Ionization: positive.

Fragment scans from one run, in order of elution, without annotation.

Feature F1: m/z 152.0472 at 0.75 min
Dominant (over 33%): [129.0202,152.0473]
Intermediate (8 to 33%): [101.0251]
Minor (up to 8%): [83.0146,84.9599,86.9926,87.9935,92.9495,100.0243,105.0033,106.0040,110.0599,111.0095,119.0359,124.0147,128.0192,146.0297,147.0309]

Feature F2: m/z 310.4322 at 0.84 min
Dominant (over 33%): [232.9282,250.9386]
Intermediate (8 to 33%): [84.9597,158.9277,176.9384,204.9334,214.9176,216.9508,222.9440,234.9610]
Minor (up to 8%): [102.9702,186.9226,194.9487,233.9310,234.9254,235.9629,251.9426,252.9396]

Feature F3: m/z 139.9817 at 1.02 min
Dominant (over 33%): [116.9659,139.9821]
Intermediate (8 to 33%): [80.9452]
Minor (up to 8%): [94.0648,95.0603,96.0443,98.9554,111.9680]

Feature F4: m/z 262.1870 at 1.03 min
Dominant (over 33%): [118.0862,145.1084]
Intermediate (8 to 33%): [86.0601,128.0818]

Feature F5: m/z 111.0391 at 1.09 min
Dominant (over 33%): [79.0181,88.0043,88.0232,94.0400,97.0095]
Intermediate (8 to 33%): [83.0492]
Minor (up to 8%): [83.0604,106.0149]

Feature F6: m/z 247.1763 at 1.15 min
Dominant (over 33%): [118.0862,130.0975]
Intermediate (8 to 33%): [112.0869]
Minor (up to 8%): [247.1774]

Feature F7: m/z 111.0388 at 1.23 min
Dominant (over 33%): [79.0180,88.0043,88.0232,97.0095]
Intermediate (8 to 33%): [83.0492]
Minor (up to 8%): [83.0605,94.0288]

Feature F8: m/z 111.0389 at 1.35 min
Dominant (over 33%): [79.0180,88.0043,88.0232,97.0095]
Intermediate (8 to 33%): [83.0492,94.0286]
Minor (up to 8%): [94.0651]

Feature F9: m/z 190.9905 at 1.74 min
Dominant (over 33%): [116.9660,139.9821,167.9771]
Intermediate (8 to 33%): [98.9754,116.9857,119.0015,133.1010,134.9963,163.0281,181.0019]
Minor (up to 8%): [97.0285,105.9627,122.9699,137.0118,149.1321,154.9695,172.9529,181.0387]

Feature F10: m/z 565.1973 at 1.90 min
Dominant (over 33%): [184.0734]
Intermediate (8 to 33%): [86.0966,328.1156]
Minor (up to 8%): [124.9995]

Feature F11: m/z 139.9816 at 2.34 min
Dominant (over 33%): [116.9659,139.9820]
Intermediate (8 to 33%): [80.9451]
Minor (up to 8%): [94.0399,98.9555,111.9682,114.0887]

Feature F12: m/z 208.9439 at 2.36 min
Dominant (over 33%): [203.9383]
Intermediate (8 to 33%): [149.0597,177.0545,185.9276,186.9353,191.0700,208.9424]
Minor (up to 8%): [93.0700,95.0492,99.0437,109.0649,119.0852,121.0647,121.1013,131.0854,133.1010,151.1121,153.0548]
